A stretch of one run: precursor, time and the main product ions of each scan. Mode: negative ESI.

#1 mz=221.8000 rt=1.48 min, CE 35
#MZ	rel_int
123.901	999
221.800	325

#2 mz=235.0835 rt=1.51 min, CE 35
#MZ	rel_int
61.987	999

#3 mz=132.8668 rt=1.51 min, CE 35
#MZ	rel_int
132.867	999

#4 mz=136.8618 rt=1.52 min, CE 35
#MZ	rel_int
136.862	999
93.033	6

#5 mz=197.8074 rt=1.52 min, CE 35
#MZ	rel_int
162.838	999
197.807	798
160.841	378

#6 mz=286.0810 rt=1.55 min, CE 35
#MZ	rel_int
112.984	999
68.994	635

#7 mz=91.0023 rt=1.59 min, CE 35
#MZ	rel_int
62.052	999
54.921	954
68.036	910
61.013	852

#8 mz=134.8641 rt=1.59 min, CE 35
#MZ	rel_int
134.864	999

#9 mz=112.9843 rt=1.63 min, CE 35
#MZ	rel_int
68.994	999
112.984	68

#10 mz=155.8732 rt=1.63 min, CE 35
#MZ	rel_int
155.873	999
57.974	931

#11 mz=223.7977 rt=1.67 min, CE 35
#MZ	rel_int
123.901	999
125.899	845
223.798	396

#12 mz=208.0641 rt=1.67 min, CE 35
#MZ	rel_int
172.087	999
156.056	210
173.090	67
118.991	53
159.859	46

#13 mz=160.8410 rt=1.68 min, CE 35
#MZ	rel_int
160.841	999
125.899	166
123.901	77
61.987	72
158.843	71
132.980	70
159.120	67
58.948	65
115.109	62
62.040	60

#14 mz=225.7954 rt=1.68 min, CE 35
#MZ	rel_int
125.899	999
225.795	414
123.901	339
127.896	308

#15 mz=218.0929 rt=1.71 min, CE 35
#MZ	rel_int
172.087	999
156.056	180
173.090	60

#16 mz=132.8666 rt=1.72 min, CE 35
#MZ	rel_int
132.867	999

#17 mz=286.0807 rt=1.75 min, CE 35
#MZ	rel_int
112.984	999
68.994	630

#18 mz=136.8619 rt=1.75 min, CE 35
#MZ	rel_int
136.862	999
87.714	11
93.033	7

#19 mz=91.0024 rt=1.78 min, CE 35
#MZ	rel_int
87.721	999
87.718	891
82.622	499
87.716	479
76.117	413
70.431	411
55.165	409
69.843	400
51.973	385
52.674	382
50.585	369

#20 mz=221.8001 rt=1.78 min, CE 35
#MZ	rel_int
123.901	999
221.800	283

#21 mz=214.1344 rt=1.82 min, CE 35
#MZ	rel_int
214.134	999
156.055	681
122.893	215
91.876	133
158.817	111
81.051	111
114.935	109
165.989	103
118.052	89
94.018	83
54.977	82
62.079	81
62.095	77

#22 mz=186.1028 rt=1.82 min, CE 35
#MZ	rel_int
186.103	999
112.984	362
156.056	357
68.994	198
139.871	51
157.059	43
62.069	36
91.877	34
172.998	34
61.987	32
55.026	26

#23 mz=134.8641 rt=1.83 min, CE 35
#MZ	rel_int
134.864	999

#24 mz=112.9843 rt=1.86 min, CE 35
#MZ	rel_int
68.994	999
112.984	58

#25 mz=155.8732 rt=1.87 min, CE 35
#MZ	rel_int
155.873	999
57.974	672

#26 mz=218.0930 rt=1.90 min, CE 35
#MZ	rel_int
172.087	999
156.056	267
173.090	60

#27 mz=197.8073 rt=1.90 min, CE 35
#MZ	rel_int
162.838	999
197.807	600
160.841	350

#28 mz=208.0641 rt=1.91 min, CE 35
#MZ	rel_int
172.087	999
156.056	187
118.991	123
173.090	86
159.859	43

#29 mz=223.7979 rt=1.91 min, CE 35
#MZ	rel_int
123.901	999
125.899	857
223.798	332

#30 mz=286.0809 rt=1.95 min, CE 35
#MZ	rel_int
112.984	999
68.994	698

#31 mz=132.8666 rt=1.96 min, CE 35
#MZ	rel_int
132.867	999

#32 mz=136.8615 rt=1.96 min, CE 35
#MZ	rel_int
136.862	999
93.033	10

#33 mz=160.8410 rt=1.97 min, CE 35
#MZ	rel_int
160.841	999
132.980	44
59.970	18
61.987	18
104.985	18
94.062	9
91.876	9
124.104	9
125.899	9
112.118	8
107.058	8

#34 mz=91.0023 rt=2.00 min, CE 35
#MZ	rel_int
87.712	999
54.974	325
62.068	319
62.310	291
70.966	254
57.215	248
51.431	231

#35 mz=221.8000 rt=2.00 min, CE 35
#MZ	rel_int
123.901	999
221.800	361

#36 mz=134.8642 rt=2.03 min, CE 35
#MZ	rel_int
134.864	999

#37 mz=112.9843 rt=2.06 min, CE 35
#MZ	rel_int
68.994	999
112.984	68

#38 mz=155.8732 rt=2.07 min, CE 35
#MZ	rel_int
155.873	999
57.974	984

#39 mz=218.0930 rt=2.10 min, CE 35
#MZ	rel_int
172.087	999
156.056	389
173.090	64

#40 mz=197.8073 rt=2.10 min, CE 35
#MZ	rel_int
162.838	999
197.807	417
160.841	365

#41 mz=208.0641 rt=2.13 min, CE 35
#MZ	rel_int
172.087	999
156.056	74
173.090	72
159.859	48

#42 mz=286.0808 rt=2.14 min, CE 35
#MZ	rel_int
112.984	999
68.994	901

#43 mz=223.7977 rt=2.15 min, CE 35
#MZ	rel_int
123.901	999
125.899	870
223.798	517

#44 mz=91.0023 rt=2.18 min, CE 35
#MZ	rel_int
59.984	999
65.087	808
53.082	710
65.013	661

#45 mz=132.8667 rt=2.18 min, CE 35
#MZ	rel_int
132.867	999

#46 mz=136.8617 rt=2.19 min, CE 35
#MZ	rel_int
136.862	999
91.876	16
93.033	11
81.035	8
81.015	7
55.039	7
75.888	7
55.058	6
52.905	6

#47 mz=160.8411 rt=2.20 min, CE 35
#MZ	rel_int
160.841	999
125.899	68
132.980	61
59.970	48
123.901	39
91.876	37
159.111	34
104.985	33
141.062	31
54.922	28
61.987	27

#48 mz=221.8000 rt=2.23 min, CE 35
#MZ	rel_int
123.901	999
221.800	271

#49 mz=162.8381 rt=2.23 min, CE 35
#MZ	rel_int
118.991	999
162.838	222

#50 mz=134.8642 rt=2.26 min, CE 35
#MZ	rel_int
134.864	999

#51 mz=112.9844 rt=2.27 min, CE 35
#MZ	rel_int
68.994	999
112.984	66

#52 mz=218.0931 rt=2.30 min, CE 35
#MZ	rel_int
172.087	999
156.056	178
173.090	66

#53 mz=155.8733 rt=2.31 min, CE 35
#MZ	rel_int
57.974	999
155.873	748

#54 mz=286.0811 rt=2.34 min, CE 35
#MZ	rel_int
112.984	999
68.994	666

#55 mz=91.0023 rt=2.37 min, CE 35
#MZ	rel_int
87.713	999
87.715	973
87.718	815
81.845	767
80.812	694
58.775	690
57.829	620
55.055	618
62.049	615
54.533	556
59.596	545

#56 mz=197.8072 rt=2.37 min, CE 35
#MZ	rel_int
162.838	999
197.807	575
160.841	379

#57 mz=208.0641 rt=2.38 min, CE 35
#MZ	rel_int
172.087	999
156.056	212
159.859	94
173.090	83
118.991	70
162.838	50
157.862	43

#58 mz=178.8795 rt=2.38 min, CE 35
#MZ	rel_int
84.989	999
178.879	872
57.974	423
114.935	414
134.864	98
91.875	61
135.911	61
81.062	44
91.877	44

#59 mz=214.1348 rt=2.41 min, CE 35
#MZ	rel_int
214.134	999
156.056	234
186.897	40
91.877	35
122.893	33
91.874	29
172.087	24
61.987	20
54.991	19
164.916	18
113.012	17

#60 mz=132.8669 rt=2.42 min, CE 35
#MZ	rel_int
132.867	999

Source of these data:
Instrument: Thermo Q Exactive Orbitrap
Study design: Retinal metabolite changes in transgenic Xenopus laevis after optic nerve crush injury, compared with sham surgery and uninjured contralateral controls. Retinas were sampled 12 and 27 days after injury, with pooled retinas per sample.
Run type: blank
Dataset: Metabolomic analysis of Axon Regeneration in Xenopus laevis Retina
